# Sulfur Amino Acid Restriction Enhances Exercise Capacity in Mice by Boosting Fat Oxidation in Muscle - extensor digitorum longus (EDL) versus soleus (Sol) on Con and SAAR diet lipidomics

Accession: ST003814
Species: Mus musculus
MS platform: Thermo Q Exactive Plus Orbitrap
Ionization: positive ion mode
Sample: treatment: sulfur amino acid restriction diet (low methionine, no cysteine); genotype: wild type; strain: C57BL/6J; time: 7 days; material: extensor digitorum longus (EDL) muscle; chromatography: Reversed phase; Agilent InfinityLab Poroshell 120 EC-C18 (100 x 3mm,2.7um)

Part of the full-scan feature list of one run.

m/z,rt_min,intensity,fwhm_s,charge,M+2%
772.527,14.17,9.6e5,10,1,11
454.108,14.17,6.6e5,11,1,60
734.569,14.22,2.2e7,10,1,11
536.165,14.22,2.7e6,10,1,22
756.551,14.22,1.9e6,11,1,-
834.501,14.24,5.3e5,8,1,13
790.538,14.26,1.8e7,10,1,14
812.519,14.26,2.8e6,10,1,13
665.582,14.26,7.6e5,10,1,13
535.435,14.26,5.0e5,8,1,-
790.572,14.29,6.2e6,10,1,-
766.537,14.29,3.4e6,10,1,14
820.584,14.29,2.0e6,11,1,15
742.538,14.29,1.5e6,10,1,12
772.584,14.29,9.8e5,17,1,13
812.554,14.29,5.4e5,10,1,-
746.286,14.29,4.4e5,10,1,-
788.520,14.31,5.6e5,8,1,-
767.677,14.31,3.8e5,101,-,-
840.553,14.33,1.2e6,10,1,20
766.573,14.33,7.0e5,11,1,-
796.584,14.33,7.0e5,11,1,18
742.574,14.36,4.3e5,10,1,-
846.729,14.36,4.2e5,94,1,-
746.677,14.38,2.5e6,103,-,-
760.585,14.40,8.6e7,10,1,12
782.566,14.40,8.6e6,11,1,7
783.068,14.40,4.9e5,10,-,-
798.540,14.40,4.4e5,10,1,-
867.544,14.43,4.7e5,11,1,-
801.726,14.50,3.8e6,102,-,-
778.537,14.50,1.1e6,10,1,11
792.587,14.50,9.5e5,24,1,-
748.527,14.54,1.8e7,10,1,13
770.509,14.54,3.7e6,10,1,11
792.491,14.54,5.6e5,10,1,-
660.308,14.57,1.5e6,10,1,-
418.367,14.57,1.4e6,8,1,-
682.290,14.57,7.0e5,8,1,-
360.323,14.57,5.3e5,200,-,-
677.335,14.57,4.7e5,10,1,-
724.527,14.59,1.9e6,8,1,11
490.389,14.61,1.0e6,103,1,-
700.528,14.61,5.0e5,10,1,19
781.758,14.61,3.6e5,103,-,-
746.510,14.61,3.6e5,8,1,-
718.538,14.64,1.4e6,10,1,11
856.581,14.68,4.5e6,10,1,15
796.524,14.68,8.5e5,11,1,-
834.600,14.71,4.4e7,10,1,15
774.543,14.71,4.7e6,11,1,11
718.574,14.71,4.7e5,10,1,-
786.600,14.73,2.1e7,11,1,13
810.600,14.75,1.8e7,10,1,14
750.543,14.75,2.9e6,10,1,11
832.582,14.75,1.9e6,10,1,-
772.525,14.75,5.6e5,10,1,-
747.680,14.78,1.3e6,106,1,-
780.755,14.78,6.9e5,103,-,-
726.543,14.78,4.3e5,10,1,-
774.601,14.85,1.0e6,14,1,13
679.375,14.85,4.0e5,11,1,-
744.589,14.90,7.7e5,10,1,-
798.690,14.90,4.6e5,67,-,-
792.553,14.92,6.0e7,10,1,14
814.534,14.92,7.2e6,14,1,13
800.723,14.92,6.8e6,102,-,-
836.615,14.92,6.5e6,8,1,15
774.708,14.92,4.7e6,103,1,15
746.606,14.92,1.3e6,10,1,14
818.734,14.92,1.1e6,100,1,-
790.702,14.92,6.2e5,70,1,18
756.697,14.92,4.7e5,102,-,-
630.512,14.92,4.7e5,69,1,-
760.692,14.92,4.1e5,73,-,-
651.535,14.92,4.0e5,10,1,-
610.184,14.94,7.8e6,8,1,32
463.331,14.94,2.0e6,10,1,5
759.637,14.94,1.3e6,10,1,11
762.543,14.94,4.5e5,10,1,-
830.509,14.94,4.0e5,11,1,-
768.554,14.97,7.7e6,11,1,12
744.554,14.97,3.8e6,11,1,12
759.672,14.97,2.0e6,90,1,-
625.576,14.97,9.7e5,11,1,-
797.687,14.97,9.2e5,69,-,-
836.517,14.97,9.1e5,15,1,12
768.755,14.97,8.4e5,106,-,-
783.672,14.97,8.0e5,102,1,15
766.535,14.97,5.1e5,11,1,-
790.536,14.99,1.0e6,11,1,-
751.412,15.01,1.0e6,10,1,-
669.334,15.04,2.3e7,13,1,4
812.616,15.04,2.8e6,11,1,13
674.289,15.04,1.4e6,11,1,-
636.640,15.04,7.9e5,11,1,-
818.569,15.04,7.1e5,8,1,-
762.601,15.06,1.5e6,10,1,13
610.624,15.06,7.6e5,13,1,-
537.535,15.08,7.1e6,11,1,7
624.640,15.08,1.7e6,11,1,9
638.656,15.08,7.2e5,11,1,11
559.517,15.08,6.0e5,11,1,-
774.317,15.11,6.8e6,11,1,5
795.572,15.11,1.3e6,10,1,5
791.344,15.11,1.2e6,11,1,-
796.299,15.11,9.7e5,11,1,-
848.615,15.11,3.9e5,10,1,-
702.544,15.13,2.0e6,10,1,8
464.373,15.13,7.6e5,57,1,-
724.525,15.13,3.9e5,10,1,-
563.467,15.20,4.9e5,9,1,-
788.616,15.22,9.1e6,11,1,14
810.598,15.22,1.2e6,11,1,-
770.570,15.25,5.2e5,10,1,15
728.559,15.27,2.0e6,11,1,12
750.541,15.27,4.7e5,11,1,-
806.569,15.29,1.2e6,11,1,-
811.668,15.29,1.1e6,10,1,11
776.559,15.34,7.6e6,10,1,-
798.540,15.34,2.0e6,11,1,13
838.632,15.34,5.4e5,11,1,17
820.522,15.34,3.8e5,10,1,-
769.758,15.37,4.5e5,103,-,-
621.629,15.39,4.7e5,13,1,-
752.559,15.41,1.2e6,10,1,13
746.570,15.44,1.3e6,10,1,10
814.631,15.44,4.9e5,14,1,26
708.576,15.44,4.6e5,33,-,-
684.203,15.46,7.2e6,9,1,47
566.551,15.51,2.5e6,10,1,7
548.540,15.51,1.3e6,10,1,6
478.389,15.51,9.7e5,73,-,-
588.533,15.51,5.6e5,9,1,-
558.509,15.51,4.0e5,10,-,-
874.310,15.53,6.7e5,10,1,-
740.703,15.53,4.1e5,11,1,-
658.625,15.55,1.5e6,10,1,10
641.598,15.55,1.4e6,10,1,10
778.574,15.55,1.2e6,10,1,-
728.702,15.55,1.2e6,10,1,14
796.584,15.55,6.4e5,10,1,13
714.686,15.55,6.0e5,11,1,14
742.719,15.58,5.0e5,10,1,15
618.512,15.58,3.9e5,75,1,-
707.405,15.65,6.4e5,11,1,-
662.912,15.67,5.5e5,11,1,-
532.439,15.67,4.1e5,14,1,-
551.308,15.67,3.7e5,8,-,-
749.538,15.67,3.7e5,14,-,-
663.454,15.70,3.0e8,10,1,11
750.558,15.70,1.4e8,11,1,14
764.572,15.70,7.5e7,11,1,15
680.479,15.70,5.0e7,10,1,12
736.542,15.70,4.7e7,11,1,14
762.557,15.70,1.5e7,11,1,-
759.521,15.70,8.5e6,13,1,12
708.510,15.70,7.1e6,11,1,11
685.434,15.70,6.1e6,11,1,11
327.077,15.70,4.9e6,10,1,-
723.511,15.70,4.6e6,10,1,12
745.507,15.70,3.5e6,13,1,13
773.536,15.70,3.3e6,14,1,16
383.140,15.70,2.2e6,10,1,-
721.506,15.70,2.2e6,11,1,-
752.539,15.70,2.0e6,10,1,17
439.202,15.70,1.7e6,10,1,-
495.265,15.70,1.6e6,8,1,-
607.391,15.70,1.4e6,11,1,15
792.604,15.70,1.3e6,11,1,15
778.588,15.70,1.1e6,11,1,-
808.563,15.70,9.9e5,11,1,10
848.667,15.70,9.7e5,11,1,21
822.578,15.70,7.8e5,11,1,-
551.328,15.70,6.5e5,10,1,-
665.597,15.70,6.4e5,110,-,-
790.552,15.70,6.0e5,11,1,-
794.546,15.70,5.8e5,11,1,-
624.236,15.70,5.5e5,10,1,24
662.902,15.70,5.3e5,6,1,-
804.568,15.70,5.3e5,11,1,-
701.409,15.70,5.2e5,7,1,-
607.376,15.70,4.8e5,8,-,-
778.553,15.70,4.8e5,11,-,-
779.557,15.70,3.9e5,10,-,-
837.597,15.70,3.9e5,7,-,-
836.594,15.70,3.7e5,11,-,-
780.568,15.72,2.8e7,11,1,15
722.526,15.72,2.1e6,11,1,10
939.848,15.72,1.0e6,10,1,-
584.524,15.72,6.8e5,16,1,-
664.002,15.72,5.9e5,10,1,-
796.563,15.72,4.5e5,16,1,-
251.046,15.72,4.2e5,10,-,-
787.667,15.74,2.8e6,10,1,11
809.649,15.74,3.8e5,10,-,-
684.576,15.77,4.0e5,27,-,-
813.683,15.79,5.5e6,10,1,14
835.665,15.79,8.6e5,10,1,11
800.660,15.81,8.9e5,8,1,-
822.642,15.81,4.5e5,10,1,-
697.365,15.84,3.3e7,11,1,4
702.320,15.84,1.7e6,11,1,5
779.443,15.84,9.0e5,11,1,-
684.640,15.84,4.1e5,14,-,-
658.541,15.86,1.8e6,8,1,10
715.547,15.86,6.5e5,28,1,-
565.566,15.89,7.5e6,13,1,8
652.671,15.89,2.1e6,13,1,10
730.574,15.89,1.6e6,10,1,11
666.687,15.89,1.1e6,13,1,11
638.656,15.89,9.7e5,14,1,15
664.671,15.89,6.0e5,14,1,-
587.548,15.89,4.6e5,14,1,-
610.624,15.89,4.1e5,16,1,-
710.592,15.93,1.4e6,28,1,11
610.540,15.93,1.2e6,11,1,7
758.221,15.96,5.0e6,10,1,54
660.557,16.07,3.8e5,10,1,-
636.556,16.10,9.1e5,10,1,9
736.765,16.10,8.5e5,11,1,16
801.684,16.10,8.0e5,10,1,11
810.681,16.10,5.3e5,11,1,-
649.661,16.12,2.1e6,13,1,10
750.781,16.12,4.2e5,11,1,-
939.849,16.17,1.2e6,13,1,20
947.911,16.17,9.0e5,13,1,26
686.655,16.24,6.1e6,14,1,12
770.749,16.24,2.4e6,13,1,13
714.686,16.24,5.7e5,14,1,-
756.733,16.26,5.7e6,13,1,14
669.629,16.26,5.4e6,13,1,12
586.540,16.26,2.6e6,10,1,7
742.718,16.26,2.4e6,13,1,13
768.734,16.26,1.2e6,13,1,-
313.273,16.26,6.8e5,13,1,-
551.504,16.26,6.2e5,13,1,-
591.496,16.26,5.3e5,11,1,-
967.880,16.29,5.1e6,14,1,22
965.864,16.33,3.9e5,16,1,-
735.437,16.38,5.5e5,11,1,-
832.240,16.40,3.6e6,8,1,60
612.556,16.40,2.1e6,10,1,10
617.511,16.40,4.1e5,10,-,-
815.699,16.45,2.1e6,11,1,13
828.692,16.50,1.5e6,10,1,15
850.673,16.50,7.4e5,11,1,19
725.397,16.57,4.0e7,11,1,5
730.351,16.57,1.6e6,11,1,6
807.474,16.57,1.4e6,11,1,-
638.572,16.57,8.3e5,14,1,-
593.598,16.59,3.3e6,13,1,8
680.703,16.62,1.1e6,10,1,12
666.687,16.62,5.2e5,18,-,-
694.719,16.62,5.2e5,13,1,-
947.911,16.64,1.3e6,13,1,21
662.572,16.64,7.6e5,10,1,-
834.679,16.69,4.3e5,8,1,-
812.696,16.71,9.1e5,8,1,19
967.880,16.73,9.4e6,13,1,23
984.906,16.73,4.4e5,11,1,22
906.259,16.78,3.0e6,8,1,79
714.686,16.90,7.0e5,14,1,13
784.764,16.90,5.3e5,13,1,13
697.661,16.90,4.0e5,13,1,-
690.567,16.97,4.5e5,16,1,-
614.572,16.99,6.4e5,14,1,-
648.629,16.99,5.2e5,10,1,-
579.535,16.99,3.9e5,13,1,-
548.504,17.02,3.9e5,11,1,-
763.468,17.06,5.9e5,11,1,-
980.278,17.11,2.3e6,8,1,86
654.567,17.11,4.0e5,10,1,-
753.428,17.23,4.0e7,11,1,6
835.506,17.23,1.2e6,13,1,-
756.426,17.23,4.4e5,11,1,-
758.383,17.25,1.2e6,11,1,7
666.567,17.27,3.6e5,14,1,-
680.583,17.30,4.3e5,13,1,-
872.710,17.30,3.8e5,11,1,-
692.583,17.39,1.4e6,14,1,10
679.431,17.58,1.7e6,10,1,10
642.603,17.58,5.5e5,15,1,-
656.583,17.60,6.0e5,13,-,-
904.760,17.63,5.7e5,14,1,-
791.499,17.67,4.4e5,13,1,-
682.598,17.72,6.9e5,11,-,-
930.776,17.77,5.8e5,13,1,-
744.593,17.79,4.7e5,10,1,-
781.459,17.81,3.3e7,11,1,6
863.537,17.81,1.4e6,11,1,-
708.612,17.81,4.9e5,11,1,-
786.414,17.84,7.9e5,13,1,-
699.596,17.84,6.4e5,10,1,-
784.456,17.84,4.3e5,13,1,-
732.617,17.95,6.2e5,11,1,26
906.775,17.98,5.5e5,13,1,-
932.791,18.05,5.7e5,14,1,23
819.531,18.19,3.6e5,11,1,-
710.628,18.21,3.8e5,13,1,-
647.459,18.26,2.5e7,10,1,11
818.734,18.26,1.7e6,136,1,-
809.490,18.33,2.4e7,11,1,8
891.569,18.33,8.3e5,13,1,-
814.445,18.33,4.9e5,11,1,-
968.911,18.59,5.1e5,13,1,29
812.655,18.61,1.3e7,8,1,18
738.661,18.61,4.0e5,14,1,-
795.628,18.63,1.8e6,8,1,18
882.733,18.63,9.3e5,10,1,25
894.733,18.63,7.7e5,10,1,27
840.686,18.63,6.4e5,8,1,15
868.717,18.63,5.6e5,10,1,-
817.610,18.63,4.1e5,8,1,-
764.676,18.73,9.3e5,13,1,-
837.521,18.80,1.6e7,11,1,8
790.691,18.80,1.5e6,11,1,15
919.600,18.80,5.9e5,11,1,-
816.706,18.91,2.0e6,10,1,-
740.676,18.96,5.9e5,11,1,-
778.692,18.96,5.0e5,15,1,-
842.722,19.03,2.3e6,11,1,-
766.692,19.03,1.8e6,13,1,15
550.556,19.05,6.6e5,14,1,-
820.740,19.05,4.2e5,91,1,-
848.769,19.08,3.6e5,15,-,-
792.707,19.10,5.7e6,11,1,14
754.692,19.12,5.2e5,15,1,-
868.738,19.15,3.2e6,13,1,21
874.785,19.15,6.4e5,15,1,-
892.738,19.17,6.4e5,15,1,-
818.723,19.19,1.2e7,11,1,16
888.801,19.19,5.7e5,11,1,-
865.553,19.22,7.0e6,11,1,9
972.822,19.22,9.1e5,17,1,-
780.707,19.24,1.2e6,15,1,16
900.801,19.24,8.3e5,15,1,-
894.754,19.26,3.5e6,14,1,-
918.754,19.26,9.7e5,13,1,-
844.738,19.29,2.0e7,11,1,18
914.817,19.29,8.6e5,11,1,-
880.717,19.29,7.0e5,8,1,25
849.693,19.29,4.3e5,11,1,-
926.817,19.31,1.1e6,14,1,-
768.707,19.36,1.7e6,11,1,-
806.723,19.36,1.5e6,17,1,13
875.709,19.38,6.0e5,11,1,17
948.822,19.38,5.9e5,15,1,-
870.754,19.40,2.6e7,10,1,20
832.738,19.40,1.3e6,14,1,-
952.832,19.40,1.3e6,13,1,-
940.832,19.40,9.9e5,10,1,-
944.770,19.40,6.2e5,10,1,-
794.723,19.43,7.9e6,10,1,14
864.802,19.43,5.8e5,13,1,-
974.838,19.45,1.5e6,15,1,20
820.738,19.50,2.6e7,10,1,17
890.817,19.50,1.4e6,11,1,-
858.754,19.50,1.4e6,13,1,-
876.801,19.50,9.8e5,14,1,-
901.724,19.50,5.3e5,10,1,-
825.694,19.50,4.4e5,11,1,-
896.769,19.52,2.2e7,11,1,20
902.816,19.52,1.9e6,14,1,-
978.848,19.52,8.7e5,10,1,-
966.848,19.52,7.0e5,11,1,29
925.804,19.52,3.6e5,11,-,-
578.587,19.54,4.7e5,14,-,-
782.723,19.57,1.1e6,15,1,-
884.769,19.57,8.9e5,11,1,-
846.754,19.59,5.6e7,10,1,19
920.769,19.59,3.1e6,11,1,-
916.832,19.59,2.8e6,10,1,19
851.708,19.59,1.0e6,10,1,23
928.832,19.61,2.7e6,14,1,-
893.583,19.64,2.6e6,10,1,12
808.738,19.64,2.5e6,14,1,13
877.724,19.68,1.8e6,11,1,19
946.785,19.68,1.7e6,10,1,-
872.770,19.71,8.0e7,11,1,20
954.847,19.71,3.7e6,13,1,-
942.847,19.71,3.4e6,11,1,20
914.818,19.71,3.7e5,11,1,-
834.754,19.73,2.7e6,14,1,-
796.738,19.75,4.5e6,11,1,15
898.785,19.78,6.4e7,10,1,22
968.863,19.78,2.2e6,8,1,22
980.863,19.78,1.9e6,11,1,-
926.816,19.78,1.5e6,11,1,-
903.740,19.78,1.4e6,10,1,19
866.818,19.78,3.8e5,11,1,-
860.770,19.80,3.0e6,11,1,-
822.754,19.82,2.7e7,10,1,18
892.833,19.82,1.6e6,10,1,18
878.817,19.82,8.5e5,11,1,-
906.845,19.82,7.2e5,13,1,21
827.709,19.82,3.7e5,11,1,-
922.785,19.89,4.2e6,11,1,-
886.785,19.89,2.4e6,11,1,-
904.831,19.89,2.3e6,13,1,-
